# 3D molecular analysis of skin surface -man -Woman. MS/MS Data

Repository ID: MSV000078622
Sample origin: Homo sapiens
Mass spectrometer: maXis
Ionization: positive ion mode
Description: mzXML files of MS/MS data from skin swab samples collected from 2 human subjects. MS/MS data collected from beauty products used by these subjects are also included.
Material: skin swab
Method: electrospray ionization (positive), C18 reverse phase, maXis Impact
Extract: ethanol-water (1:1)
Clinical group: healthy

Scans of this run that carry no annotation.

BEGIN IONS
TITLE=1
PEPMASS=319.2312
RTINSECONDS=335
93.0689 335
151.0949 307
155.0144 314
188.1283 307
225.0568 280
244.9433 259
264.1429 377
272.0643 398
273.1552 321
282.2484 265
287.0767 280
297.1031 293
299.1655 601
300.1639 454
300.3398 293
301.1634 328
316.3207 328
317.0944 440
317.1192 342
317.2136 280
317.3253 999
319.2296 664
END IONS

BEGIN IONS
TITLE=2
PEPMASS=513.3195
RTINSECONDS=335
109.0991 225
120.0255 286
157.0978 253
171.0070 211
195.1727 277
227.1575 202
229.1264 206
231.1340 230
253.1084 244
327.2135 244
341.2309 202
393.2363 220
467.2582 225
468.1988 244
475.2702 253
477.2941 225
479.3200 244
483.2516 249
494.4055 230
498.3295 230
511.2958 235
511.3410 999
END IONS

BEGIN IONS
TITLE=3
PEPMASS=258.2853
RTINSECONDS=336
90.9273 999
103.0715 846
105.9953 711
109.1013 961
117.0894 980
138.0640 768
142.8922 269
149.0981 653
166.1135 653
167.0746 653
182.0556 461
221.1894 653
225.1464 653
240.2650 750
241.1552 461
256.2590 538
END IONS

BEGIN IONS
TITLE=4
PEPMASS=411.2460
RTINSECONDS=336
135.0039 603
161.1369 637
170.1311 861
199.0283 603
203.1116 999
228.1725 689
260.2118 689
263.0735 706
264.1559 947
265.1434 740
267.1335 758
278.1809 620
295.1478 689
301.1337 878
317.1335 568
320.3062 896
377.2999 706
390.2036 844
391.9667 568
393.2601 603
408.2471 655
409.2130 586
END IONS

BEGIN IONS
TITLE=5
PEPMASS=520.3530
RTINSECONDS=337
107.0881 511
110.8879 360
125.0025 353
133.8502 466
161.1066 421
184.0427 398
184.0755 999
201.1001 323
237.9825 346
254.1258 383
293.2090 323
337.2684 323
343.1269 368
343.2264 406
361.2049 338
433.2557 398
459.1698 368
501.6047 330
504.3273 346
517.3080 541
518.2181 330
518.3405 330
END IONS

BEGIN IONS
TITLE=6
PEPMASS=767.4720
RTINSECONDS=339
127.0723 796
136.1207 745
143.0777 813
159.1197 779
165.0584 796
209.1545 982
249.1599 796
295.2434 999
298.0644 915
357.1314 813
381.1908 779
383.2061 847
423.2072 779
443.1705 728
461.2787 779
493.3485 728
504.2288 779
513.3547 779
579.3702 830
601.3805 711
651.3469 728
765.4271 915
END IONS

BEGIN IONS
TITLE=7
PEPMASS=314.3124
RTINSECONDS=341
109.1013 216
110.1013 155
149.0374 208
197.1070 118
213.9771 228
217.1942 171
225.2278 192
229.0873 147
236.0738 179
239.2060 224
243.1000 151
254.9355 114
255.7464 208
258.1613 184
261.1468 151
263.2382 200
275.1258 163
286.6926 155
295.2286 232
296.2958 999
297.3021 192
301.1061 155
END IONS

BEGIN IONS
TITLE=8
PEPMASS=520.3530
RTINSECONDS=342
98.9850 239
104.1064 361
112.0140 205
125.0992 214
135.0825 327
151.0191 244
184.0738 999
197.1153 234
267.1660 229
277.1462 210
283.1720 258
309.1780 244
337.2761 366
417.2348 234
445.8391 224
500.3084 210
501.3239 239
502.3367 366
503.3316 327
517.2971 439
517.3838 214
518.3752 400
END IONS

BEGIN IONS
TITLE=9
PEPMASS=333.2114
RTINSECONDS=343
93.9137 999
176.0613 787
187.1034 730
207.1447 942
228.0823 884
232.1821 634
255.2373 711
262.2220 596
269.1409 826
272.1924 346
273.1125 576
277.9486 192
291.2018 807
293.2090 634
310.1586 884
313.1765 192
313.2012 500
316.1896 672
317.0980 576
331.1909 903
END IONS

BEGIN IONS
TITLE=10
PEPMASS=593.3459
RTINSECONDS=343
112.0540 458
165.0942 330
171.1007 428
187.1115 390
209.0999 338
228.1244 323
275.1234 541
283.0164 376
301.2096 383
307.1908 360
339.2524 360
344.1487 346
350.2450 346
351.2177 353
372.2759 346
430.0306 338
483.2605 360
541.3489 353
560.2690 458
586.1298 353
591.3250 623
593.3469 999
END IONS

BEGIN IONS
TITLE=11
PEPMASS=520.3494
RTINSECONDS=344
104.1075 386
104.1329 520
105.0671 437
115.0697 428
130.9945 361
135.0779 386
153.0756 361
184.0731 999
201.0832 479
235.1238 395
254.1259 369
267.1499 378
279.9464 445
315.0107 369
391.1989 378
449.1905 428
487.5225 504
489.5063 520
497.1221 453
501.2885 604
518.3107 554
518.5309 369
END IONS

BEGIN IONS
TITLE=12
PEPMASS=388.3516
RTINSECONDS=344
95.0861 190
115.0377 153
127.1465 139
165.0917 139
174.1233 211
196.0663 164
203.1996 131
207.8385 219
233.0806 135
251.2156 222
269.2445 999
270.2542 273
316.1172 164
320.0464 164
329.1100 117
334.1184 215
343.7614 146
358.8600 168
369.1341 157
371.2515 102
385.2505 204
386.3199 357
END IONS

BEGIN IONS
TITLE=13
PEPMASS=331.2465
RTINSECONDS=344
108.0893 344
201.1227 200
238.2621 358
241.0688 186
271.2034 999
272.2089 682
279.1943 331
282.8440 344
290.1807 220
291.1578 276
293.1614 193
294.3177 234
313.1837 269
329.1786 234
329.2039 248
END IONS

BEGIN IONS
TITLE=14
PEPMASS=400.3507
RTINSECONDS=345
133.0983 353
201.1396 379
230.0793 388
281.1195 319
281.2445 999
283.2859 405
293.1204 456
298.9447 362
311.1934 370
311.6710 327
326.8932 396
327.8402 430
329.6769 448
331.0732 344
343.1306 439
359.1804 413
360.1806 482
377.4274 379
381.2997 327
385.1996 456
391.2145 336
393.6825 362
END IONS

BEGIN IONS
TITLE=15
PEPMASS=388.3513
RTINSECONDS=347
125.0969 551
134.9992 576
140.1412 525
148.9887 500
177.1112 500
195.0336 564
199.1293 615
200.0768 589
235.0717 538
255.1104 576
264.9424 487
269.2474 999
271.2573 525
293.2225 538
299.1648 576
311.1933 653
338.3585 500
350.1815 487
354.7210 628
369.1376 602
370.3162 551
386.2508 589
END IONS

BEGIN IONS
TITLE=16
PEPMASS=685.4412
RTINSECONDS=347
105.0732 649
149.0932 562
209.1372 537
252.1973 612
278.2206 562
305.8416 587
336.1656 600
357.1389 999
373.1171 600
412.2738 549
413.2847 674
419.7221 637
429.2467 574
517.8918 537
523.2360 562
543.3091 612
573.3693 649
627.2303 674
666.8375 624
682.4583 649
683.3315 861
683.4335 612
END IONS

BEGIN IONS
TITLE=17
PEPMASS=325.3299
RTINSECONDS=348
97.0954 636
125.1104 666
133.1328 818
137.1420 727
141.1042 772
165.0585 530
171.0982 605
196.1057 590
198.8207 636
225.1555 575
256.1158 954
258.0878 560
270.0168 787
270.0429 969
277.0967 696
281.2892 802
282.2921 545
291.2292 666
305.2540 560
309.1852 545
323.1624 757
323.2122 999
END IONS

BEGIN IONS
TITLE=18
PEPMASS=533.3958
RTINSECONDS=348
135.1473 326
173.1295 243
245.0681 248
253.2124 238
262.0868 217
263.1253 285
267.1695 248
291.1953 228
361.0576 228
425.2529 238
448.6593 223
466.2806 233
480.3472 274
489.2202 248
497.3521 269
503.2108 233
503.2867 280
512.3682 233
516.3671 228
530.3484 357
531.3069 254
531.3683 999
END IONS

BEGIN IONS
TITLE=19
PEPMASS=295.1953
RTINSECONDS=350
129.0973 574
148.0866 402
153.0190 436
160.1315 999
161.1420 321
169.1230 402
217.2001 585
219.2021 184
235.9668 631
237.2219 448
243.1807 666
249.2355 448
251.1683 172
255.2343 287
257.2317 471
257.2573 505
271.1068 459
277.1862 149
293.1852 459
293.2191 758
293.2353 907
293.2910 471
END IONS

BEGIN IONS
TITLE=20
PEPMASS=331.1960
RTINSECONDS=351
119.0812 258
137.0953 200
181.1247 361
197.0511 238
219.1784 348
219.2108 342
224.1025 251
246.1191 271
251.2691 245
255.2151 290
256.2431 180
256.7371 277
272.2285 206
289.1531 999
290.1743 258
294.2049 322
297.0895 277
297.1444 193
310.9407 206
313.1870 219
313.2717 187
320.2955 406
END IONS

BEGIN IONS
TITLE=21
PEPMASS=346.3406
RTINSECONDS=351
105.0304 588
109.0992 617
117.0894 617
123.1150 779
136.9392 529
150.0059 646
182.0798 779
197.0986 823
223.0907 573
228.1364 544
279.1277 661
283.2893 558
285.1917 867
289.1645 999
292.2965 588
310.3163 661
312.0752 706
327.1903 603
327.2519 720
328.2068 646
328.3212 646
328.9474 749
END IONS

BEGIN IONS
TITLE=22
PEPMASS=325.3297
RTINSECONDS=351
95.0860 476
118.9248 690
123.1172 737
125.0948 630
138.9611 428
141.1036 630
142.9386 571
195.0504 571
199.0845 606
211.1134 547
233.1961 464
237.1109 511
239.2275 535
267.2767 416
275.2347 523
281.2956 856
282.3087 523
284.0267 547
285.2798 999
297.3023 642
307.2041 392
323.1584 487
END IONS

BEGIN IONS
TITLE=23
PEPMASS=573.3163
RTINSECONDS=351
143.0873 237
150.9067 246
156.0097 208
171.0357 251
217.0886 241
227.1636 388
253.1813 260
261.0407 270
303.2059 213
313.2224 246
313.2704 999
314.2756 805
323.2478 223
335.0743 346
371.1613 204
402.2938 213
407.2787 204
414.2240 232
446.0451 227
537.2695 393
549.3052 275
557.3090 270
END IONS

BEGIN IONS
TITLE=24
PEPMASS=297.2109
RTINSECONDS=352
91.0565 333
111.0809 484
123.1173 545
125.0971 424
157.1204 565
167.1361 514
173.1322 404
208.9390 333
212.8521 393
233.1568 525
237.1213 333
240.1243 454
241.1431 353
256.0427 353
257.2478 686
276.8551 363
277.1830 353
279.2396 595
282.2716 393
289.8657 505
295.1891 505
295.2242 999
END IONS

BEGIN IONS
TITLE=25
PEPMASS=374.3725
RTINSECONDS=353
102.0900 765
125.0971 936
171.1061 562
205.1249 577
207.0648 874
220.2140 733
282.2755 749
294.2086 780
317.1834 593
335.1662 609
338.2340 546
351.1287 562
353.2051 780
357.1414 656
358.1594 609
358.2385 733
365.1685 609
367.1717 999
372.1639 640
372.1919 936
372.2418 546
372.3698 749
END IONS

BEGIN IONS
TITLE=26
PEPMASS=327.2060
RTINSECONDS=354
137.0907 322
147.1171 487
149.0205 454
183.1476 371
196.0775 330
199.0481 314
209.0339 413
211.1078 330
217.1562 396
248.2092 330
267.1734 363
267.2655 322
282.2955 413
285.2790 677
286.2885 363
289.1579 479
289.1849 487
304.2848 314
307.2757 363
310.3075 314
312.2794 322
325.3207 999
END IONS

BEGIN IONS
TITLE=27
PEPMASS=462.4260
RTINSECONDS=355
121.0153 602
123.1327 764
189.1370 690
240.9668 588
250.1632 735
251.1935 735
253.1370 867
255.0035 705
293.1784 617
297.0897 808
357.1543 676
365.1402 999
365.1473 617
371.2247 661
383.1441 690
397.1850 984
401.1651 676
411.7975 690
440.1470 602
442.3375 749
451.1835 632
460.1940 632
END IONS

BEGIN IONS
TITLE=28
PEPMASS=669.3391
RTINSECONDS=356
142.9383 534
239.0553 291
241.1612 361
269.1737 430
270.7891 368
293.2091 347
325.2296 395
328.1468 340
344.0973 402
355.1483 784
355.2350 458
356.1550 312
357.1477 999
358.1602 472
423.2684 305
427.3320 381
437.6579 472
487.2721 298
514.2889 333
665.3449 319
667.3693 694
667.4189 319
END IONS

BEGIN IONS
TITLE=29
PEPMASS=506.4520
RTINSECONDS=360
102.0879 666
165.0406 999
209.0827 590
212.1355 681
229.8984 621
281.2031 681
309.1572 621
310.9724 636
355.0925 666
367.2401 636
369.2183 621
391.2580 726
405.2652 621
413.3215 681
422.1356 636
425.1806 863
442.1534 605
447.1178 605
449.7728 636
481.1457 651
487.2062 605
491.3441 666
END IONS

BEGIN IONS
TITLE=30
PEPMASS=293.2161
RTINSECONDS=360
129.1289 349
137.0884 481
142.1178 537
151.1122 424
153.0953 443
158.1147 434
160.1338 999
161.1344 490
167.0768 443
174.0367 349
193.1374 405
195.1339 462
226.0911 302
242.9915 613
247.2069 339
248.0145 443
249.1538 424
255.1421 396
273.2245 377
274.0640 339
275.1523 415
276.2063 377
END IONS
